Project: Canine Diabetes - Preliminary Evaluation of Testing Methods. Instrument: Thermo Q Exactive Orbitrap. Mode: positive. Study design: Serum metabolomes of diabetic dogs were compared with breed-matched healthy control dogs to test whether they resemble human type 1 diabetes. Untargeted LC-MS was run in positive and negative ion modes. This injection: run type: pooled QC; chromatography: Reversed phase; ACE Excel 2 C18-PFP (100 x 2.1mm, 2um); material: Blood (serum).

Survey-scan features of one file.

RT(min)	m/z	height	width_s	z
15.05	91.0083	3.6e5	8	-
15.05	92.5031	3.0e5	3	-
15.05	114.5181	1.1e5	3	-
15.05	70.9910	1.6e5	2	-
15.06	90.5258	4.7e5	57	-
15.06	301.2158	1.3e5	2	-
15.06	85.0760	6.2e5	1	-
15.06	103.0863	1.1e5	2	-
15.07	113.0705	1.8e5	1	-
15.07	581.4549	1.6e5	51	-
15.07	92.0062	1.2e5	4	-
15.07	89.0081	5.3e5	3	-
15.07	81.5204	4.5e5	1	-
15.07	92.5031	3.1e5	3	-
15.08	299.2570	1.7e5	3	1
15.08	85.0759	3.0e5	1	-
15.08	70.9909	1.5e5	1	-
15.09	377.3249	1.1e5	6	1
15.10	286.9052	1.4e5	188	-
15.10	81.5204	3.7e5	1	-
15.10	70.9910	2.0e5	3	-
15.10	110.9887	2.9e5	8	-
15.12	89.0081	5.3e5	2	-
15.12	349.1998	3.9e5	2	-
15.12	366.2265	2.2e5	2	1
15.12	371.1819	6.1e5	2	1
15.12	91.0083	3.6e5	2	-
15.12	149.0229	2.1e5	3	-
15.13	84.0575	1.4e5	4	-
15.13	92.0063	1.1e5	3	-
15.14	300.2888	2.8e5	3	1
15.15	81.5204	3.8e5	1	-
15.15	85.0760	5.5e5	2	-
15.15	81.0447	2.0e5	19	-
15.15	113.0705	1.7e5	1	-
15.15	103.0863	1.1e5	5	-
15.16	110.9893	3.0e5	10	-
15.16	91.0082	3.3e5	1	-
15.16	81.5204	4.0e5	6	-
15.16	131.0223	1.0e5	20	-
15.17	92.0063	1.3e5	1	-
15.17	89.0081	5.0e5	2	-
15.17	113.0704	2.0e5	1	-
15.17	128.1179	1.8e5	2	-
15.18	85.0760	4.8e5	2	-
15.18	92.5031	2.9e5	5	-
15.18	70.9910	1.8e5	4	-
15.19	444.2426	1.2e5	2	-
15.19	84.0576	1.0e5	5	-
15.19	125.0959	4.8e5	2	1
15.19	438.2841	2.2e5	2	1
15.19	143.1062	1.4e5	4	-
15.19	111.0540	1.2e5	2	-
15.19	403.2472	1.1e5	2	-
15.20	92.5031	3.1e5	3	-
15.20	279.1583	2.5e5	5	1
15.20	443.2394	4.5e5	2	-
15.23	70.9910	1.7e5	2	-
15.24	407.2781	6.0e5	2	1
15.24	429.2601	4.0e5	3	1
15.24	149.0228	2.0e5	5	-
15.24	113.0704	1.3e5	2	-
15.24	89.5066	8.8e5	2	-
15.24	424.3044	1.4e5	2	1
15.25	85.0760	3.9e5	1	-
15.25	91.0084	3.8e5	5	-
15.25	92.0063	1.2e5	6	-
15.26	111.1423	1.1e5	2	-
15.27	114.5181	1.1e5	8	-
15.28	89.0081	4.6e5	4	-
15.28	85.0760	4.4e5	1	-
15.28	113.0704	1.2e5	1	-
15.28	111.9858	1.2e5	16	-
15.28	70.9910	1.8e5	6	-
15.28	338.3406	1.8e5	4	1
15.29	356.3512	2.7e5	3	1
15.29	92.0063	1.2e5	5	-
15.29	89.0081	4.6e5	2	-
15.30	84.0576	1.0e5	2	-
15.31	92.5031	3.1e5	7	-
15.32	81.5204	3.4e5	3	-
15.33	91.0084	3.4e5	2	-
15.33	110.9892	3.1e5	13	-
15.33	394.3519	1.3e5	3	1
15.34	89.0081	4.8e5	4	-
15.35	383.3294	1.8e5	125	-
15.36	356.3511	2.5e5	3	1
15.37	89.5066	8.9e5	3	-
15.37	70.9910	1.7e5	4	-
15.37	93.5030	1.1e5	17	-
15.37	85.0760	4.3e5	1	-
15.37	81.5203	3.4e5	2	-
15.38	111.0527	2.4e5	1	-
15.39	89.5066	8.7e5	2	-
15.39	81.5204	3.5e5	2	-
15.39	84.0575	1.1e5	4	-
15.39	126.1027	1.1e5	2	-
15.39	85.0760	3.1e5	1	-
15.39	92.5031	3.1e5	1	-
15.39	113.0704	1.7e5	2	-
15.40	89.0081	4.9e5	3	-
15.42	85.0760	4.7e5	1	-
15.42	355.2809	1.2e5	4	-
15.42	119.0853	1.0e5	2	-
15.43	350.3254	1.7e5	4	1
15.43	92.5031	3.1e5	2	-
15.44	89.0081	4.8e5	2	-
15.45	91.0084	3.6e5	7	-
15.45	113.0704	2.6e5	1	-
15.46	92.0063	1.3e5	7	-
15.47	279.1583	2.3e5	4	1
15.47	149.0228	1.7e5	4	-
15.47	81.5204	3.6e5	5	-
15.47	91.0083	3.5e5	2	-
15.48	126.1025	1.9e5	2	-
15.48	128.0818	1.3e5	2	-
15.48	89.0080	4.9e5	2	-
15.48	89.5066	9.1e5	6	-
15.48	74.0600	3.1e5	70	-
15.48	429.2600	1.6e5	4	1
15.48	407.2780	1.5e5	4	1
15.49	113.0704	5.6e5	1	-
15.49	110.0714	5.4e5	2	-
15.49	99.0552	4.2e5	2	-
15.49	103.0864	2.9e5	2	-
15.49	81.0447	2.8e5	2	-
15.49	140.0815	2.0e5	2	-
15.49	70.9910	1.9e5	6	-
15.49	87.0553	1.9e5	2	-
15.49	128.1180	1.9e5	2	-
15.49	92.0061	1.2e5	2	-
15.49	91.0083	3.8e5	2	-
15.49	111.0534	1.9e5	1	-
15.49	110.9901	3.1e5	6	-
15.51	81.5204	3.1e5	3	-
15.51	442.4065	1.4e5	56	-
15.52	85.0760	8.3e5	1	-
15.52	92.0063	1.3e5	9	-
15.53	99.0136	1.2e5	20	-
15.54	85.0760	4.2e5	1	-
15.55	89.5066	8.9e5	2	-
15.55	91.0083	4.0e5	3	-
15.55	81.5203	3.6e5	1	-
15.55	103.0864	1.1e5	1	-
15.55	89.0081	4.8e5	3	-
15.56	113.0704	1.9e5	1	-
15.56	85.0760	6.8e5	1	-
15.57	81.5204	3.3e5	4	-
15.59	91.0083	3.2e5	2	-
15.59	85.0760	3.5e5	1	-
15.59	311.2934	1.3e5	2	1
15.60	70.9909	2.0e5	1	-
15.60	134.0708	1.2e5	2	-
15.61	113.0705	4.0e5	1	-
15.61	128.1180	3.0e5	3	-
15.61	126.1025	2.2e5	2	-
15.61	140.0816	2.1e5	1	-
15.61	128.0819	1.3e5	1	-
15.61	112.0865	1.2e5	2	-
15.61	153.1132	1.1e5	2	-
15.61	84.0575	1.1e5	4	-
15.63	110.9899	3.5e5	6	-
15.63	103.0864	3.3e5	1	-
15.63	87.0916	1.6e5	1	-
15.63	111.9868	1.4e5	50	-
15.63	78.9987	1.1e5	15	-
15.63	89.5066	8.9e5	5	-
15.63	70.9910	2.0e5	2	-
15.63	91.0084	4.1e5	7	-
15.64	81.5204	3.4e5	3	-
15.64	99.0136	1.1e5	10	-
15.65	85.0760	6.0e5	1	-
15.65	927.2680	1.1e5	23	-
15.66	70.9909	1.9e5	1	-
15.66	113.0704	2.8e5	1	-
15.66	126.1025	1.5e5	1	-
15.66	140.0816	1.1e5	2	-
15.67	92.5031	3.3e5	13	-
15.67	70.9910	1.8e5	3	-
15.67	559.1302	9.2e5	3	1
15.67	371.1000	7.2e5	3	1
15.67	519.1377	4.7e5	3	1
15.67	538.1489	1.1e5	3	-
15.67	223.0622	2.2e5	3	1
15.67	537.1483	1.8e5	3	-
15.67	190.0709	1.6e5	3	-
15.68	373.0976	1.5e5	3	1
15.68	84.0575	1.1e5	4	-
15.69	89.5066	8.6e5	2	-
15.69	109.0225	5.3e5	32	-
15.69	89.0081	5.2e5	9	-
15.69	92.0063	1.2e5	3	-
15.69	126.1026	1.5e5	2	-
15.70	85.0759	4.7e5	1	-
15.70	81.5204	3.0e5	4	-
15.70	113.0704	1.9e5	1	-
15.72	92.5031	3.5e5	9	-
15.72	89.5065	7.6e5	1	-
15.72	84.0575	1.0e5	6	-
15.73	389.2674	1.1e5	8	1
